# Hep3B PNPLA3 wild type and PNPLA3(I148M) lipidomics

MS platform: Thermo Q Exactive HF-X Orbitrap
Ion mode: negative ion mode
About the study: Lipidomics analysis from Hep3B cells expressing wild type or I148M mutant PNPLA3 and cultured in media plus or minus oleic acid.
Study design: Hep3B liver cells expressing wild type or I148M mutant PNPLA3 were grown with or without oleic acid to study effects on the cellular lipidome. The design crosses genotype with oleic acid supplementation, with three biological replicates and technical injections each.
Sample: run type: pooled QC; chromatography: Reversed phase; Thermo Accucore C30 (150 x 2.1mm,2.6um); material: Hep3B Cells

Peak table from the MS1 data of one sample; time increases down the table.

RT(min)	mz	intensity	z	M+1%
16.01	883.692	2.9e5	1	63
16.01	834.670	2.9e5	1	21
16.01	968.639	1.4e5	-	-
16.01	874.630	1.4e5	1	63
16.01	1619.322	5.7e4	-	-
16.01	1171.597	4.6e4	-	-
16.01	1165.581	3.9e4	-	-
16.03	1035.623	1.2e5	1	51
16.03	961.619	1.0e5	1	59
16.03	821.631	6.8e4	-	-
16.03	818.591	4.8e4	-	-
16.03	531.409	3.8e4	-	-
16.04	1029.606	7.8e4	-	-
16.04	407.169	7.4e4	-	-
16.04	742.574	4.7e4	-	-
16.04	748.619	4.2e4	-	-
16.06	967.635	2.4e5	-	-
16.06	918.623	1.1e5	1	54
16.06	640.589	8.7e4	1	55
16.06	708.577	8.5e4	1	51
16.06	954.642	7.9e4	-	-
16.06	1103.609	6.6e4	-	-
16.06	885.696	6.5e4	-	-
16.06	969.643	5.8e4	-	-
16.06	1645.339	5.3e4	-	-
16.06	280.983	5.3e4	-	-
16.06	1097.591	4.4e4	1	70
16.06	783.615	4.1e4	-	-
16.06	816.573	4.0e4	-	-
16.07	778.617	2.6e5	1	54
16.07	710.627	1.8e5	1	52
16.07	894.660	1.2e5	1	66
16.07	715.614	6.0e4	-	-
16.07	934.577	4.5e4	-	-
16.09	639.595	6.4e4	-	-
16.10	831.732	5.5e4	-	-
16.10	1618.317	4.3e4	-	-
16.12	693.623	4.4e4	-	-
16.12	1055.732	4.3e4	1	80
16.12	751.568	4.3e4	-	-
16.13	834.623	3.5e5	1	59
16.13	1451.860	2.8e5	1	81
16.13	936.671	1.3e5	1	65
16.13	1337.866	1.0e5	1	75
16.13	786.602	5.3e4	-	-
16.13	1373.842	4.5e4	-	-
16.13	1104.613	4.2e4	-	-
16.15	668.576	2.3e5	1	49
16.15	1538.352	2.0e5	1	92
16.15	792.584	1.8e5	1	53
16.15	695.595	1.7e5	1	55
16.15	632.599	1.5e5	1	59
16.15	1004.725	1.3e5	1	53
16.15	1537.349	1.2e5	-	-
16.15	1469.366	9.6e4	1	131
16.15	223.028	5.8e4	-	-
16.15	239.059	5.1e4	-	-
16.15	1519.846	4.8e4	1	79
16.15	674.485	4.6e4	-	-
16.15	826.633	4.6e4	-	-
16.16	638.592	2.7e5	-	-
16.16	890.589	2.5e5	1	61
16.16	708.615	2.2e5	1	34
16.16	958.577	1.0e5	-	-
16.16	662.609	9.8e4	1	46
16.16	928.626	9.2e4	-	-
16.16	1026.563	4.6e4	1	50
16.18	776.603	2.9e5	1	39
16.18	922.661	2.2e5	1	70
16.18	1264.775	1.0e5	1	67
16.18	808.668	6.7e4	-	-
16.18	242.994	4.8e4	-	-
16.18	840.620	4.2e4	-	-
16.19	1150.785	6.1e4	-	-
16.19	710.651	4.9e4	-	-
16.19	595.325	4.1e4	-	-
16.19	952.560	4.1e4	-	-
16.20	836.629	5.7e4	-	-
16.20	902.610	4.1e4	-	-
16.20	660.594	4.1e4	-	-
16.20	996.613	3.9e4	-	-
16.22	752.602	8.4e4	-	-
16.22	1274.795	7.8e4	1	61
16.23	684.615	6.5e4	1	50
16.25	760.610	1.4e5	1	65
16.25	778.639	8.1e4	-	-
16.25	694.596	4.3e4	-	-
16.26	764.603	2.1e5	1	44
16.26	692.620	1.5e5	1	53
16.26	696.616	1.1e5	1	51
16.26	1307.858	5.7e4	-	-
16.26	314.112	4.3e4	-	-
16.28	359.071	4.9e4	-	-
16.29	747.617	1.4e5	1	32
16.31	798.658	1.2e5	-	-
16.31	1061.637	1.1e5	-	-
16.31	830.675	6.0e4	-	-
16.31	214.462	5.5e4	-	-
16.31	640.590	5.4e4	-	-
16.31	941.637	4.4e4	-	-
16.32	868.688	1.7e5	1	52
16.32	857.578	4.7e4	-	-
16.34	704.621	2.6e5	1	53
16.34	772.608	1.6e5	1	50
16.34	642.560	7.4e4	1	43
16.34	1129.625	7.0e4	1	48
16.34	995.661	6.0e4	-	-
16.34	847.647	5.0e4	1	65
16.34	430.069	5.0e4	-	-
16.34	1055.620	4.8e4	1	80
16.34	606.584	4.5e4	-	-
16.35	927.674	1.9e5	1	40
16.35	987.634	7.6e4	-	-
16.35	710.627	7.3e4	-	-
16.35	778.621	6.1e4	-	-
16.35	669.579	6.0e4	-	-
16.35	1197.614	4.1e4	1	55
16.37	1034.737	2.5e5	1	55
16.37	797.655	2.4e5	-	-
16.37	894.620	9.5e4	1	52
16.37	799.667	5.8e4	-	-
16.37	942.645	4.4e4	-	-
16.38	1051.828	9.5e4	1	71
16.38	214.460	6.3e4	-	-
16.40	983.840	1.2e5	1	68
16.40	666.604	7.2e4	1	33
16.40	734.593	6.2e4	-	-
16.40	218.878	5.3e4	-	-
16.41	850.633	1.5e5	1	57
16.41	971.656	3.9e4	-	-
16.43	1221.820	7.2e4	1	64
16.43	779.549	4.8e4	-	-
16.43	1175.816	4.8e4	1	56
16.44	812.619	1.3e5	-	-
16.46	1316.768	1.7e5	1	72
16.46	1170.765	1.2e5	1	82
16.46	1384.754	7.3e4	1	70
16.46	294.179	5.8e4	-	-
16.46	1264.752	3.8e4	1	95
16.48	1134.787	2.2e5	1	64
16.48	830.598	2.0e5	1	62
16.48	481.332	1.1e5	1	40
16.48	236.105	5.7e4	-	-
16.48	1310.751	4.8e4	-	-
16.49	737.578	1.0e5	-	-
16.49	693.570	7.7e4	-	-
16.49	939.680	5.8e4	-	-
16.50	760.608	2.4e5	1	52
16.54	910.660	1.9e5	1	49
16.54	668.577	1.3e5	1	60
16.54	632.599	9.7e4	1	53
16.54	695.596	9.2e4	-	-
16.54	796.667	7.2e4	-	-
16.54	792.581	4.7e4	1	68
16.54	685.543	4.6e4	-	-
16.54	248.945	4.6e4	-	-
16.54	249.035	4.1e4	-	-
16.55	874.700	2.0e5	1	54
16.55	898.699	1.1e5	1	60
16.55	368.961	6.8e4	-	-
16.57	834.678	1.7e5	1	34
16.57	1291.861	5.6e4	1	82
16.57	711.559	4.4e4	-	-
16.58	1165.766	4.6e4	1	65
16.60	730.577	1.4e5	1	42
16.60	708.615	5.1e4	-	-
16.61	776.603	5.1e4	-	-
16.63	824.618	2.4e5	1	44
16.63	1611.370	7.6e4	1	135
16.63	1545.383	7.1e4	1	70
16.66	786.603	1.3e5	1	56
16.66	1543.381	4.0e4	-	-
16.67	624.594	1.8e5	1	50
16.67	796.629	1.4e5	-	-
16.67	1191.783	5.1e4	-	-
16.67	791.610	4.5e4	-	-
16.69	728.642	1.8e5	1	26
16.69	747.616	1.7e5	-	-
16.69	848.617	1.7e5	1	69
16.69	718.616	7.0e4	-	-
16.69	1397.889	6.2e4	1	94
16.69	372.902	4.9e4	-	-
16.69	486.003	4.3e4	-	-
16.70	1340.239	2.1e5	1	88
16.70	778.657	1.6e5	1	72
16.70	1330.213	1.5e5	1	64
16.70	687.341	1.0e5	-	-
16.70	697.960	9.7e4	-	-
16.70	722.590	7.8e4	-	-
16.70	302.829	6.5e4	-	-
16.70	859.630	6.3e4	-	-
16.70	402.985	4.2e4	-	-
16.70	243.947	4.2e4	-	-
16.70	303.913	4.0e4	-	-
16.70	581.138	3.9e4	-	-
16.72	214.462	1.3e5	-	-
16.72	972.735	9.0e4	-	-
16.72	654.606	8.7e4	-	-
16.72	1086.730	7.7e4	1	44
16.72	760.223	6.4e4	-	-
16.72	692.939	6.0e4	-	-
16.72	790.602	5.2e4	-	-
16.72	816.572	4.1e4	-	-
16.72	726.541	4.0e4	-	-
16.73	514.893	6.5e4	-	-
16.73	710.649	6.1e4	-	-
16.75	858.625	1.1e5	-	-
16.75	982.654	7.4e4	-	-
16.75	874.596	5.4e4	-	-
16.75	896.635	4.2e4	-	-
16.75	841.628	3.8e4	-	-
16.76	836.617	2.9e5	1	64
16.76	785.653	1.4e5	1	62
16.76	991.903	1.2e5	1	64
16.76	1002.845	5.4e4	-	-
16.76	732.592	4.3e4	-	-
16.78	826.677	1.5e5	1	45
16.78	940.672	1.3e5	1	50
16.78	1059.891	1.0e5	1	60
16.78	1126.852	9.2e4	-	-
16.78	719.587	7.9e4	1	54
16.78	1125.848	7.7e4	-	-
16.78	1049.638	5.9e4	-	-
16.78	862.656	5.0e4	-	-
16.80	705.577	8.0e4	-	-
16.80	778.638	5.6e4	-	-
16.80	738.582	3.8e4	-	-
16.81	758.608	1.4e5	1	41
16.81	848.686	1.2e5	-	-
16.82	981.651	1.1e5	-	-
16.82	723.594	3.8e4	-	-
16.84	1182.810	7.8e4	1	66
16.85	300.096	1.4e5	-	-
16.85	950.691	1.1e5	1	76
16.85	498.153	5.6e4	-	-
16.87	678.604	7.4e4	1	58
16.87	764.587	7.0e4	-	-
16.87	640.580	6.9e4	-	-
16.89	275.076	4.0e4	-	-
16.90	786.625	3.1e5	1	57
16.90	809.640	1.1e5	1	62
16.90	741.652	1.0e5	-	-
16.90	708.608	5.2e4	-	-
16.92	762.601	1.6e5	1	57
16.93	1057.748	9.1e4	1	84
16.93	221.879	6.8e4	-	-
16.95	1084.767	1.3e5	1	43
16.95	1194.810	1.3e5	1	81
16.95	824.619	7.6e4	-	-
16.95	962.608	7.2e4	1	44
16.95	782.611	6.3e4	-	-
16.96	894.620	1.7e5	1	56
16.98	680.620	2.2e5	1	56
16.98	728.643	4.1e4	-	-
16.98	697.612	3.9e4	-	-
16.99	748.608	2.6e5	1	41
16.99	1083.764	2.0e5	-	-
16.99	706.636	1.8e5	1	44
16.99	774.623	1.3e5	1	76
17.01	241.996	1.1e5	-	-
17.01	218.878	6.4e4	-	-
17.04	1097.861	4.2e4	-	-
17.04	942.621	4.1e4	1	76
17.05	873.678	2.3e5	1	39
17.05	970.667	1.2e5	1	71
17.05	1686.394	1.0e5	1	111
17.05	1618.403	6.1e4	1	115
17.05	1685.387	5.3e4	-	-
17.05	706.580	3.8e4	-	-
17.07	847.663	2.2e5	1	80
17.07	992.663	1.6e5	1	59
17.07	954.698	9.2e4	-	-
17.07	920.676	7.4e4	1	49
17.07	840.622	4.8e4	-	-
17.08	214.464	9.0e4	-	-
17.08	861.594	6.4e4	-	-
17.08	774.602	5.6e4	-	-
17.10	1411.904	2.0e5	1	74
17.10	520.910	1.4e5	-	-
17.10	698.631	1.4e5	1	30
17.10	771.639	1.0e5	1	59
17.10	742.632	6.0e4	-	-
17.10	764.627	5.9e4	-	-
17.10	385.939	5.4e4	-	-
17.10	816.570	4.1e4	-	-
17.10	212.964	4.0e4	-	-
17.10	296.893	3.9e4	-	-
17.12	766.618	1.8e5	1	52
17.12	811.582	8.3e4	-	-
17.12	778.611	7.9e4	1	68
17.12	778.655	5.6e4	-	-
17.13	868.605	1.5e5	1	63
17.13	953.694	1.3e5	-	-
17.13	736.585	6.5e4	-	-
17.13	936.593	6.4e4	1	52
17.13	983.732	5.5e4	1	83
17.13	779.660	4.7e4	-	-
17.15	847.688	1.1e5	-	-
17.15	1224.822	7.6e4	1	58
17.15	720.590	5.1e4	1	74
17.15	744.597	4.3e4	-	-
17.16	781.609	7.9e4	-	-
17.16	588.898	5.4e4	-	-
17.19	1009.748	2.0e5	1	60
17.21	723.626	5.4e4	-	-
17.22	762.601	1.3e5	-	-
17.22	696.608	8.1e4	1	49
17.24	668.621	2.6e5	1	44
17.24	736.613	1.6e5	1	57
17.24	690.641	5.0e4	-	-
17.25	888.671	3.1e5	1	54
17.25	872.638	1.9e5	-	-
17.25	820.646	1.0e5	1	62
17.27	248.973	2.1e5	-	-
17.27	629.443	5.4e4	-	-
17.27	956.658	5.0e4	-	-
17.29	918.619	1.9e5	1	46
17.29	1199.628	7.1e4	-	-
17.29	973.671	6.9e4	-	-
17.29	778.638	6.6e4	-	-
17.29	1035.764	5.9e4	1	82
17.29	982.673	5.0e4	-	-
17.29	1194.614	4.2e4	-	-
17.30	695.638	7.2e4	-	-
17.30	943.653	6.7e4	-	-
17.30	678.549	6.0e4	-	-
17.30	539.505	5.8e4	-	-
17.30	1011.641	5.6e4	1	83
17.30	986.609	5.2e4	-	-
17.30	741.569	3.9e4	-	-
17.30	1126.628	3.8e4	-	-
17.32	989.650	1.2e5	1	60
17.32	485.420	6.1e4	-	-
17.32	985.636	5.0e4	-	-
17.32	922.690	4.2e4	-	-
17.32	1267.616	4.0e4	-	-
17.32	870.704	3.8e4	-	-
17.33	876.646	2.9e5	1	47
17.33	1063.654	2.1e5	-	-
17.33	873.641	1.2e5	-	-
17.33	1029.869	1.2e5	1	40
17.33	890.670	9.4e4	-	-
17.33	1057.637	9.0e4	1	60
17.33	1675.386	6.1e4	-	-
17.33	911.705	6.0e4	-	-
17.33	1041.660	5.9e4	1	64
17.33	816.609	4.5e4	-	-
17.35	896.676	1.6e5	1	58
17.35	1001.842	1.3e5	1	57
17.35	1125.849	1.1e5	1	87
17.36	991.903	2.2e5	1	54
17.36	1059.889	1.6e5	1	75
17.36	849.661	1.2e5	-	-
17.36	1131.641	9.7e4	1	82
17.36	685.506	7.9e4	-	-
17.36	1200.631	5.1e4	-	-
17.36	541.483	4.6e4	-	-
17.36	285.909	3.9e4	-	-
17.37	780.634	2.1e5	1	34
17.37	712.646	2.0e5	1	38
17.37	863.705	8.4e4	-	-
17.37	1193.610	5.7e4	-	-
17.37	1674.382	5.5e4	-	-
17.37	658.478	4.6e4	-	-
17.37	917.650	4.6e4	-	-
17.37	964.702	4.2e4	1	66
17.37	1008.897	4.0e4	-	-
17.37	1109.647	4.0e4	-	-
17.39	732.613	1.6e5	1	59
17.39	1064.658	1.2e5	1	42
17.39	944.660	6.2e4	-	-
17.39	1276.812	6.0e4	-	-
17.39	945.728	5.8e4	-	-
17.39	1125.623	5.7e4	-	-
17.39	974.674	5.2e4	-	-
17.39	876.685	4.4e4	1	73
17.40	664.625	3.0e5	1	40
17.40	1760.407	1.1e5	1	104
17.40	1692.420	8.0e4	1	118
17.40	344.979	6.9e4	-	-
17.40	891.670	4.2e4	-	-
17.42	670.592	3.5e5	1	45
17.42	509.494	2.8e5	1	38
17.42	634.614	2.3e5	1	33
17.42	794.598	1.6e5	1	58
17.42	214.461	8.3e4	-	-
17.42	862.654	7.6e4	1	57
17.43	826.634	2.6e5	1	47
17.43	697.610	2.0e5	1	47
17.43	713.538	5.5e4	1	53
17.45	710.627	1.4e5	-	-
17.45	778.615	1.4e5	1	37
17.45	668.620	1.1e5	1	51
17.50	1378.107	1.6e5	1	71
17.50	524.513	8.2e4	-	-
17.50	1290.153	5.8e4	1	81
17.50	1300.092	5.0e4	-	-
17.50	810.640	3.8e4	-	-
17.51	662.610	7.6e4	1	40
17.54	764.606	4.6e4	-	-
